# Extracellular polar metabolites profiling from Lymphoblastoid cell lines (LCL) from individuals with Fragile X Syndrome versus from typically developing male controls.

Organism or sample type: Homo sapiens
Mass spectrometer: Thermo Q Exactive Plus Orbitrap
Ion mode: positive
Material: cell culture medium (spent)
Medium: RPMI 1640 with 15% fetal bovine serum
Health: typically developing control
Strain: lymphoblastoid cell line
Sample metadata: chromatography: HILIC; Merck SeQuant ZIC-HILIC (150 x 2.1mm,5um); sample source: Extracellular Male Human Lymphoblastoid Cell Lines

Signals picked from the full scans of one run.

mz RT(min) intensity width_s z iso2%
339.264 5.07 6.5e4 14 - -
160.025 5.07 5.7e4 19 - -
176.143 5.07 5.1e4 10 - -
237.196 5.07 4.9e4 24 - -
178.035 5.07 3.4e4 11 - -
203.102 5.10 9.0e4 21 - -
189.073 5.10 7.4e4 10 - -
176.070 5.10 7.0e4 14 - -
111.067 5.10 6.2e4 11 - -
129.055 5.10 6.0e4 11 - -
161.096 5.10 5.3e4 24 - -
89.060 5.10 4.5e4 19 - -
128.953 5.12 2.9e5 11 - -
113.112 5.12 5.9e4 7 - -
153.077 5.12 4.9e4 21 - -
81.058 5.12 4.5e4 16 - -
269.211 5.12 4.4e4 17 - -
130.097 5.12 4.4e4 14 - -
178.072 5.14 7.4e4 13 - -
138.054 5.14 7.0e4 24 - -
144.927 5.14 6.9e4 16 - -
181.009 5.14 6.8e4 13 - -
119.035 5.14 4.1e4 10 - -
240.123 5.14 3.4e4 13 - -
110.035 5.17 8.1e4 19 - -
198.017 5.17 7.2e4 47 - -
210.112 5.17 6.8e4 27 - -
186.076 5.17 6.6e4 19 - -
165.113 5.17 5.4e4 34 - -
125.038 5.17 4.9e4 17 - -
186.185 5.17 4.6e4 10 - -
137.041 5.19 2.5e5 14 - -
133.043 5.19 1.8e5 11 - -
295.066 5.19 1.1e5 17 - -
137.053 5.19 8.8e4 13 - -
168.149 5.19 8.4e4 38 - -
206.048 5.19 7.3e4 19 - -
136.994 5.19 4.0e4 7 - -
107.967 5.22 2.4e5 20 - -
129.139 5.22 1.7e5 27 - -
120.102 5.22 1.5e5 17 - -
137.082 5.22 1.3e5 21 - -
89.108 5.22 1.1e5 27 - -
175.098 5.22 8.8e4 43 - -
266.053 5.22 8.2e4 14 - -
87.056 5.22 7.6e4 20 - -
134.071 5.22 7.1e4 33 - -
341.156 5.22 6.8e4 17 - -
123.092 5.22 6.5e4 46 - -
417.376 5.22 6.3e4 26 - -
193.108 5.22 5.9e4 20 - -
192.944 5.22 5.6e4 7 - -
137.029 5.22 5.5e4 10 - -
250.079 5.24 2.8e5 23 - -
228.097 5.24 2.6e5 20 - -
208.063 5.24 2.5e5 19 - -
455.187 5.24 2.0e5 14 - -
127.123 5.24 1.7e5 30 - -
128.107 5.24 8.2e4 48 - -
183.068 5.24 7.1e4 14 - -
227.139 5.24 7.1e4 41 - -
135.092 5.24 6.9e4 34 - -
134.117 5.24 6.0e4 37 - -
98.984 5.24 4.8e4 13 - -
181.108 5.24 4.8e4 23 - -
272.999 5.24 4.2e4 10 - -
175.001 5.26 2.4e5 24 - -
172.097 5.26 1.6e5 34 - -
200.054 5.26 1.3e5 20 - -
426.075 5.26 5.9e4 11 - -
186.008 5.26 5.5e4 17 - -
101.116 5.26 5.4e4 24 - -
203.971 5.26 4.8e4 14 - -
113.048 5.26 4.5e4 10 - -
109.101 5.26 4.3e4 14 - -
124.041 5.26 4.1e4 16 - -
83.086 5.26 3.9e4 17 - -
186.112 5.26 3.8e4 10 - -
157.061 5.29 1.0e5 19 - -
164.093 5.29 5.6e4 26 - -
284.124 5.29 5.5e4 14 - -
176.070 5.29 5.4e4 14 - -
154.122 5.29 5.3e4 19 - -
685.201 5.29 4.6e4 17 - -
306.181 5.29 3.7e4 13 - -
162.022 5.31 5.7e4 17 - -
156.006 5.31 5.6e4 10 - -
165.062 5.31 5.5e4 13 - -
201.196 5.31 5.4e4 16 - -
289.118 5.31 5.1e4 13 - -
168.157 5.31 5.1e4 13 - -
388.341 5.31 4.7e4 21 - -
95.086 5.31 4.3e4 7 - -
268.140 5.33 1.9e5 10 - -
201.975 5.33 9.7e4 20 - -
76.356 5.33 6.6e4 21 - -
212.212 5.33 5.0e4 17 - -
228.123 5.33 4.7e4 14 - -
241.081 5.36 3.2e5 17 - -
292.043 5.36 1.4e5 13 - -
258.108 5.36 1.2e5 14 - -
204.087 5.36 7.5e4 46 - -
206.102 5.36 6.0e4 13 - -
200.128 5.36 5.8e4 23 - -
159.157 5.36 5.2e4 31 - -
136.076 5.38 2.3e5 27 - -
262.164 5.38 2.2e5 23 - -
176.066 5.38 1.1e5 17 - -
86.088 5.38 8.3e4 9 - -
162.102 5.38 8.2e4 26 - -
183.149 5.38 8.0e4 43 - -
170.117 5.38 6.9e4 14 - -
216.195 5.38 6.8e4 31 - -
163.086 5.38 5.5e4 14 - -
138.055 5.38 5.5e4 17 - -
226.085 5.38 5.4e4 17 - -
294.039 5.38 5.4e4 14 - -
124.076 5.38 5.3e4 30 - -
192.065 5.41 4.2e5 13 1 -
139.988 5.41 3.7e5 35 - -
94.065 5.41 3.2e5 18 - -
269.124 5.41 2.9e5 14 - -
221.092 5.41 1.9e5 14 - -
181.027 5.41 7.3e4 17 - -
156.102 5.41 7.0e4 41 - -
280.090 5.41 6.9e4 7 - -
525.473 5.41 5.8e4 40 - -
208.133 5.41 4.7e4 11 - -
174.149 5.41 4.3e4 14 - -
132.088 5.43 1.8e5 11 - -
108.081 5.43 8.9e4 36 - -
132.080 5.43 8.7e4 9 - -
222.087 5.43 8.1e4 11 - -
76.357 5.43 7.8e4 13 - -
251.017 5.43 7.7e4 10 - -
132.122 5.43 6.7e4 13 - -
246.074 5.43 6.6e4 10 - -
132.125 5.43 5.9e4 7 - -
103.087 5.43 5.2e4 30 - -
341.097 5.45 3.6e5 16 - -
219.097 5.45 1.8e5 18 - -
132.094 5.45 1.6e5 20 - -
450.210 5.45 1.6e5 10 - -
343.093 5.45 1.5e5 16 - -
168.077 5.45 1.3e5 18 - -
709.196 5.45 1.2e5 20 1 -
183.113 5.45 1.2e5 18 - -
224.111 5.45 1.1e5 30 - -
370.233 5.45 1.0e5 27 - -
176.092 5.45 9.6e4 17 - -
145.133 5.45 8.9e4 46 - -
71.050 5.45 6.5e4 38 - -
145.108 5.45 6.0e4 13 - -
154.086 5.45 5.6e4 16 - -
174.058 5.45 5.1e4 23 - -
274.067 5.45 4.5e4 7 - -
150.112 5.45 3.8e4 17 - -
203.081 5.48 1.7e5 18 - -
200.164 5.48 1.1e5 14 - -
324.140 5.48 1.0e5 14 - -
414.207 5.48 8.3e4 13 - -
258.991 5.48 8.2e4 6 - -
181.014 5.48 8.0e4 21 - -
100.051 5.48 7.5e4 50 - -
177.113 5.48 7.5e4 36 - -
185.048 5.48 7.1e4 13 - -
144.096 5.48 7.1e4 11 - -
159.084 5.48 6.8e4 13 - -
320.133 5.48 6.2e4 14 - -
132.077 5.48 6.2e4 6 - -
213.138 5.48 5.4e4 14 - -
194.084 5.50 3.7e5 23 - -
86.094 5.50 3.3e5 11 - -
98.060 5.50 1.4e5 14 - -
492.121 5.50 1.1e5 21 - -
358.196 5.50 8.0e4 14 - -
146.980 5.52 4.0e5 6 - -
132.085 5.52 1.9e5 16 - -
86.088 5.52 1.2e5 14 - -
182.058 5.52 1.1e5 9 - -
236.072 5.52 7.8e4 17 - -
208.118 5.52 7.7e4 13 - -
212.090 5.52 5.8e4 14 - -
236.055 5.52 5.6e4 13 - -
133.099 5.55 2.9e5 6 - -
261.120 5.55 1.0e5 23 - -
159.168 5.55 4.3e4 13 - -
244.097 5.57 3.6e5 33 - -
152.070 5.57 3.0e5 27 - -
164.070 5.57 1.6e5 13 - -
177.058 5.57 1.4e5 16 - -
152.032 5.57 1.1e5 10 - -
186.112 5.57 8.3e4 9 - -
172.975 5.57 5.9e4 13 - -
186.087 5.59 2.6e5 17 - -
277.284 5.59 2.2e5 16 - -
339.045 5.59 2.0e5 23 - -
169.097 5.59 1.2e5 13 - -
150.128 5.59 8.3e4 11 - -
260.071 5.59 6.5e4 18 - -
